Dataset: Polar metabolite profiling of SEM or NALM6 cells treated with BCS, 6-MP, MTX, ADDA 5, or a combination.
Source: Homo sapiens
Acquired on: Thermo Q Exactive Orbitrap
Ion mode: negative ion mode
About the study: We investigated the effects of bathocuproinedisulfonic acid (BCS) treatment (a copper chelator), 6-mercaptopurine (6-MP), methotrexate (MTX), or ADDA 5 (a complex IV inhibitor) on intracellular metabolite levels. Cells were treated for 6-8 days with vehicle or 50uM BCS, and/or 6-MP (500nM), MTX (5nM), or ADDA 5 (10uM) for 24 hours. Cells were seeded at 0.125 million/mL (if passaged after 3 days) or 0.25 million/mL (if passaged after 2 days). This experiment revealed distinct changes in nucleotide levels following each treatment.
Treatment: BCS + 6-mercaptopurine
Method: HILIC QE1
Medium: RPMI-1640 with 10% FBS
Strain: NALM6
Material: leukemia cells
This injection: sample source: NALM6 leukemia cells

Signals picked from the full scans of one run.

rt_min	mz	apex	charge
4.52	229.959	5.4e6	-
4.52	228.997	5.3e6	-
4.52	214.987	5.1e6	-
4.52	206.990	4.9e6	-
4.52	164.989	4.7e6	-
4.52	201.021	4.2e6	-
4.52	188.984	3.7e6	-
4.52	232.993	3.7e6	-
4.52	197.977	3.6e6	-
4.52	200.013	3.5e6	-
4.52	235.978	3.3e6	-
4.52	212.018	3.3e6	-
4.52	257.956	3.1e6	-
4.52	259.964	2.8e6	-
4.52	262.984	2.6e6	-
4.52	91.728	2.6e6	-
4.52	226.009	2.5e6	-
4.52	241.975	2.0e6	-
4.52	176.018	1.5e6	-
4.55	305.971	6.6e6	-
4.55	236.969	4.1e6	-
4.55	259.970	3.9e6	-
4.55	234.985	3.9e6	-
4.55	176.984	3.3e6	-
4.55	94.996	2.6e6	-
4.55	141.985	2.0e6	-
4.55	178.987	1.9e6	-
4.58	394.931	6.9e6	-
4.58	277.996	6.7e6	-
4.58	398.956	5.3e6	-
4.58	321.985	4.5e6	-
4.58	410.960	4.0e6	-
4.58	262.989	3.9e6	-
4.58	795.938	3.9e6	-
4.58	395.008	3.5e6	-
4.58	395.995	2.4e6	-
4.58	490.421	1.7e6	-
4.58	310.977	1.6e6	-
4.62	261.661	1.7e6	-
4.62	394.878	5.5e5	-
4.62	395.061	5.2e5	-
4.63	261.975	7.2e6	-
4.63	275.973	6.9e6	-
4.63	228.997	6.8e6	-
4.63	261.997	6.1e6	-
4.63	228.979	5.8e6	-
4.63	236.969	2.9e6	-
4.63	273.985	1.9e6	-
4.63	246.970	1.7e6	-
4.63	310.986	1.6e6	-
4.65	436.046	4.3e6	-
4.65	395.015	9.7e5	-
4.66	112.987	6.5e6	-
4.66	207.983	3.9e6	-
4.66	258.092	3.5e6	-
4.66	307.000	3.3e6	-
4.66	333.043	3.1e6	-
4.66	173.007	2.9e6	-
4.66	306.971	2.9e6	-
4.66	395.175	2.8e6	-
4.66	277.990	2.6e6	-
4.66	205.974	2.4e6	-
4.66	189.979	2.1e6	-
4.66	198.986	2.0e6	-
4.66	184.023	1.6e6	-
4.66	395.023	1.5e6	-
4.66	244.008	6.6e5	-
4.68	234.970	5.2e6	-
4.68	257.960	4.8e6	-
4.68	202.987	4.0e6	-
4.68	153.992	3.9e6	-
4.68	257.868	2.6e6	-
4.68	261.990	1.7e6	-
4.68	243.991	1.6e6	-
4.68	257.944	1.4e6	-
4.68	217.982	1.3e6	-
4.71	106.996	6.4e6	-
4.71	235.978	2.6e6	-
4.71	262.983	1.3e6	-
4.71	230.009	1.1e6	-
4.73	381.982	6.3e6	-
4.73	492.933	1.7e6	-
4.74	812.921	5.8e6	1
4.74	167.005	5.7e6	-
4.74	410.961	5.1e6	-
4.74	277.944	4.4e6	-
4.74	382.966	3.0e6	-
4.74	229.977	2.8e6	-
4.74	154.981	2.8e6	-
4.74	460.961	2.4e6	-
4.74	426.956	2.3e6	-
4.74	272.003	2.2e6	-
4.74	175.025	2.0e6	-
4.74	413.084	2.0e6	-
4.74	274.001	2.0e6	-
4.74	336.021	1.6e6	-
4.74	290.991	1.5e6	-
4.74	337.013	1.2e6	-
4.74	319.970	1.2e6	-
4.74	322.981	1.1e6	-
4.74	365.975	1.0e6	-
4.74	321.002	9.8e5	-
4.74	372.958	8.6e5	-
4.74	233.987	7.6e5	-
4.74	309.993	7.2e5	-
4.76	137.105	5.3e6	-
4.76	351.012	3.2e6	-
4.76	123.015	3.1e6	-
4.76	366.971	2.0e6	-
4.76	88.988	2.0e6	-
4.76	94.981	2.0e6	-
4.76	367.007	1.9e6	-
4.76	183.995	9.6e5	-
4.76	165.997	7.3e5	-
4.76	167.989	6.8e5	-
4.81	168.013	7.5e5	-
4.83	443.096	7.2e5	-
4.84	191.020	6.3e6	-
4.84	364.991	6.2e6	-
4.84	128.035	5.0e6	-
4.84	233.031	4.9e6	1
4.84	269.040	4.8e6	-
4.84	101.025	4.7e6	-
4.84	261.967	4.1e6	1
4.84	249.062	3.6e6	-
4.84	229.977	3.4e6	-
4.84	416.948	2.8e6	-
4.84	277.944	2.7e6	1
4.84	170.010	2.4e6	-
4.84	185.987	2.3e6	-
4.84	111.009	2.2e6	-
4.84	377.034	1.9e6	-
4.84	350.010	1.9e6	-
4.84	229.083	1.8e6	-
4.84	123.009	1.5e6	-
4.84	122.025	1.4e6	-
4.84	99.009	1.3e6	-
4.84	233.972	1.3e6	-
4.84	198.004	1.3e6	-
4.84	85.030	1.2e6	-
4.84	83.025	1.2e6	-
4.84	192.030	1.1e6	-
4.84	759.970	1.1e6	1
4.84	166.015	1.1e6	-
4.84	247.968	1.1e6	-
4.84	131.091	1.0e6	-
4.84	587.996	9.1e5	-
4.84	171.030	8.6e5	-
4.84	135.057	8.6e5	-
4.84	140.035	8.4e5	-
4.84	261.062	8.1e5	-
4.84	161.036	7.8e5	-
4.84	201.041	6.8e5	-
4.84	343.967	6.4e5	-
4.84	184.979	6.4e5	-
4.84	177.031	5.3e5	-
4.84	163.077	5.3e5	-
4.84	135.971	4.8e5	-
4.84	230.067	4.7e5	-
4.84	432.921	4.7e5	-
4.87	277.962	1.8e6	-
4.87	394.931	1.5e6	-
4.87	476.956	5.0e5	-
4.89	395.941	5.3e5	-
4.89	593.960	4.7e5	-
4.89	584.978	4.5e5	-
4.92	85.004	1.2e6	-
4.95	346.047	7.0e5	-
4.97	152.989	7.0e6	-
4.97	128.035	5.2e6	-
4.97	167.005	2.5e6	-
4.97	272.003	2.3e6	-
4.97	154.058	1.7e6	-
4.97	793.938	1.4e6	-
4.97	367.007	1.4e6	-
4.97	107.991	1.1e6	-
4.97	123.015	1.1e6	-
4.97	199.010	8.7e5	-
4.97	171.030	7.4e5	-
4.97	120.999	6.8e5	-
4.97	135.986	6.2e5	-
4.99	625.950	5.7e6	-
4.99	641.945	3.6e6	-
4.99	275.980	3.0e6	-
4.99	277.944	2.6e6	-
4.99	303.975	2.3e6	-
4.99	460.961	1.5e6	1
4.99	242.982	9.1e5	-
4.99	426.955	8.2e5	-
4.99	261.949	5.7e5	-
5.00	269.040	6.5e6	-
5.00	110.991	6.0e6	-
5.00	260.993	5.3e6	-
5.00	233.031	4.3e6	-
5.00	249.062	4.2e6	1
5.00	426.938	3.5e6	1
5.00	136.040	3.4e6	-
5.00	410.961	3.4e6	1
5.00	586.993	3.0e6	-
5.00	261.967	2.8e6	-
